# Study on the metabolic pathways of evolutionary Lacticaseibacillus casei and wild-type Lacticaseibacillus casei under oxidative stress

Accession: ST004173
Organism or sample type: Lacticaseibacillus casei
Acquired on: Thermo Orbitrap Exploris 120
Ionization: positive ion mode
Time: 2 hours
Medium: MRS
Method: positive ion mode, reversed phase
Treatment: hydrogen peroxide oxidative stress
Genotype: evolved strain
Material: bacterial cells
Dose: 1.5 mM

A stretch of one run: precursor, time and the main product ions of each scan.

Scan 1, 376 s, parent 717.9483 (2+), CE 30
M/Z int
184.073 42
282.279 30
306.279 32
307.259 61
308.298 50
437.235 29
481.261 23
577.518 49
1111.608 100
1112.610 52
1155.634 69
1156.641 34
1241.757 22
1417.858 19

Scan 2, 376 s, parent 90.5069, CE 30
M/Z int
44.049 100
72.081 3

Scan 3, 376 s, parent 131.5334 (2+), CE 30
M/Z int
69.994 3
78.999 11
86.096 44
88.004 11
90.507 72
91.009 5
91.505 7
99.512 54
100.510 6
111.020 100
111.522 8
112.018 11
131.533 13
138.980 3

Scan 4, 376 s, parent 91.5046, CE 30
M/Z int
40.834 45
45.047 53
45.053 100
54.261 44
63.540 48
67.318 49
68.183 57

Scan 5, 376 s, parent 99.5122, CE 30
M/Z int
58.029 100
61.055 38
69.034 98
72.081 47
77.004 38
95.102 33

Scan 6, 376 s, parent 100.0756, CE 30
M/Z int
59.060 3
100.076 100

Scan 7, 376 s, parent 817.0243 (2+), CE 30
M/Z int
155.070 8
175.097 6
177.112 27
184.073 57
185.076 7
239.150 8
282.279 7
300.291 7
307.263 100
308.266 19
309.278 12
636.631 21
637.633 18
1594.970 9

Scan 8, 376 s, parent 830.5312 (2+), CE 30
M/Z int
177.112 24
184.073 24
282.278 12
300.290 11
307.263 100
308.267 17
309.277 24
632.631 8
650.644 63
668.654 10
1334.761 12
1335.741 9
1638.002 46
1638.983 29

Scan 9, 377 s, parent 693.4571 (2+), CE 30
M/Z int
155.070 10
177.112 32
239.148 10
243.123 11
282.279 64
283.283 24
287.148 9
307.263 100
308.267 16
309.277 12
353.266 50
363.287 10
552.523 10
601.517 11

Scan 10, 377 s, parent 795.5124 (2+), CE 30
M/Z int
155.070 9
177.112 27
184.073 28
239.149 8
307.263 100
308.266 20
309.279 40
310.282 15
495.262 8
551.327 12
552.333 12
607.393 9
608.394 11
1550.948 10

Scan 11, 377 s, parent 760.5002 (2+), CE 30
M/Z int
177.112 4
184.073 100
307.263 15
308.267 5
313.273 3

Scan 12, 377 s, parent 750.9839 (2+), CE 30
M/Z int
155.070 12
177.112 26
184.073 19
195.123 8
307.263 100
308.265 14
309.279 68
310.283 11
495.267 13
551.331 22
552.333 10
607.390 18
1461.900 10
1462.887 8

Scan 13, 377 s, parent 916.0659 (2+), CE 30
M/Z int
177.112 17
307.263 91
308.266 17
437.236 18
481.261 30
525.288 29
569.315 27
613.339 20
1507.846 100
1508.844 47
1549.942 21
1551.872 29
1593.971 22
1637.999 18

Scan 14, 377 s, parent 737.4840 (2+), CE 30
M/Z int
155.071 10
177.112 33
195.123 9
239.150 11
243.122 8
283.174 8
287.149 10
307.263 100
308.266 40
309.276 14
331.174 6
433.232 36
457.230 8
739.451 9

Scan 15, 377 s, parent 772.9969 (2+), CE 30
M/Z int
155.070 9
161.132 6
177.112 29
184.073 90
239.149 8
283.175 6
289.252 6
307.263 100
308.266 16
309.279 10
327.290 27
331.176 6
1505.923 8
1506.912 9

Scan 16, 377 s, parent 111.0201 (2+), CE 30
M/Z int
69.994 7
78.999 40
79.997 5
83.997 14
88.004 23
90.507 100
91.505 9
99.512 55
100.510 5
111.020 65
115.964 12
131.533 5
133.974 5
138.980 7

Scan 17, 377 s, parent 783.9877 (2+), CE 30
M/Z int
184.073 23
307.263 66
437.236 20
481.262 26
525.287 17
1243.687 100
1244.690 38
1285.779 14
1287.714 52
1288.719 22
1329.806 19
1373.842 17
1417.872 13
1549.938 15

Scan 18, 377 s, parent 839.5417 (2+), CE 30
M/Z int
155.070 11
177.112 25
184.073 17
239.149 6
283.175 6
289.253 6
307.263 100
308.266 22
309.279 35
310.282 13
323.296 13
351.289 5
1639.001 9
1639.984 5

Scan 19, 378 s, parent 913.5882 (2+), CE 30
M/Z int
155.070 6
175.096 7
177.112 29
221.138 4
239.148 6
283.174 4
287.150 4
289.252 6
307.263 100
308.267 20
309.278 13
327.200 5
351.290 4
830.495 5

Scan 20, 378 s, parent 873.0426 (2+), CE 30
M/Z int
307.263 70
308.266 27
309.278 22
437.236 20
481.262 25
525.288 29
692.654 20
1419.804 54
1420.795 100
1421.790 42
1463.847 24
1464.830 30
1506.926 23
1550.945 21

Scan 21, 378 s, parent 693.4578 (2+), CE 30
M/Z int
307.263 34
309.279 42
437.235 11
481.263 11
678.638 14
695.435 13
695.571 100
696.586 12
1067.584 57
1068.583 23
1111.607 43
1112.610 18
1197.730 10
1373.834 17

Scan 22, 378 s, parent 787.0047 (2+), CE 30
M/Z int
184.073 100
185.077 3
307.263 5
1549.942 4
1550.948 2

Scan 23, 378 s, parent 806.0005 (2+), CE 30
M/Z int
307.263 61
308.266 12
393.210 16
437.235 15
481.261 22
525.287 21
569.313 12
1287.712 100
1288.717 42
1331.740 42
1332.745 19
1373.842 14
1417.868 17
1461.910 13

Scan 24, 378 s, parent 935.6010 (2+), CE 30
M/Z int
155.070 5
175.097 6
177.112 29
221.138 5
283.175 5
289.253 6
307.263 100
308.266 18
309.279 9
327.202 4
333.279 4
351.291 4
852.505 8
854.011 6

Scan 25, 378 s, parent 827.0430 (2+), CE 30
M/Z int
165.113 9
177.112 33
184.074 16
262.253 11
307.263 100
308.267 41
309.278 64
310.282 14
337.309 9
481.262 9
566.550 15
1331.739 40
1375.769 16
1608.000 8

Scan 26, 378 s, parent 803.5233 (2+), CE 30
M/Z int
155.070 6
175.096 5
177.112 25
184.073 9
195.122 6
199.096 6
239.149 7
283.175 8
300.290 7
307.263 100
308.266 14
309.278 5
622.613 19
623.616 13

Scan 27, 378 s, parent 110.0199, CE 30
M/Z int
42.034 20
68.993 10
69.994 3
77.999 66
78.999 23
82.997 4
83.997 3
87.004 37
88.004 35
89.008 16
90.008 8
98.014 7
99.013 4
110.020 100

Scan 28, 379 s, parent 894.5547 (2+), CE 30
M/Z int
307.263 90
308.267 18
437.236 21
481.261 30
525.288 31
569.314 27
613.339 16
1463.821 100
1464.819 69
1465.817 22
1505.911 17
1507.850 36
1508.853 22
1549.945 19

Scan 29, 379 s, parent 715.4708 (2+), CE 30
M/Z int
155.070 9
177.112 22
195.122 7
199.097 5
239.149 9
243.122 7
245.226 7
283.174 6
287.149 7
306.280 13
307.263 100
308.267 16
331.172 6
715.468 18

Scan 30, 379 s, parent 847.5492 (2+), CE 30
M/Z int
155.070 7
175.096 6
177.112 23
239.149 6
264.269 8
282.279 21
289.253 5
300.290 8
307.263 100
308.266 13
648.630 8
649.628 6
666.639 45
667.643 34
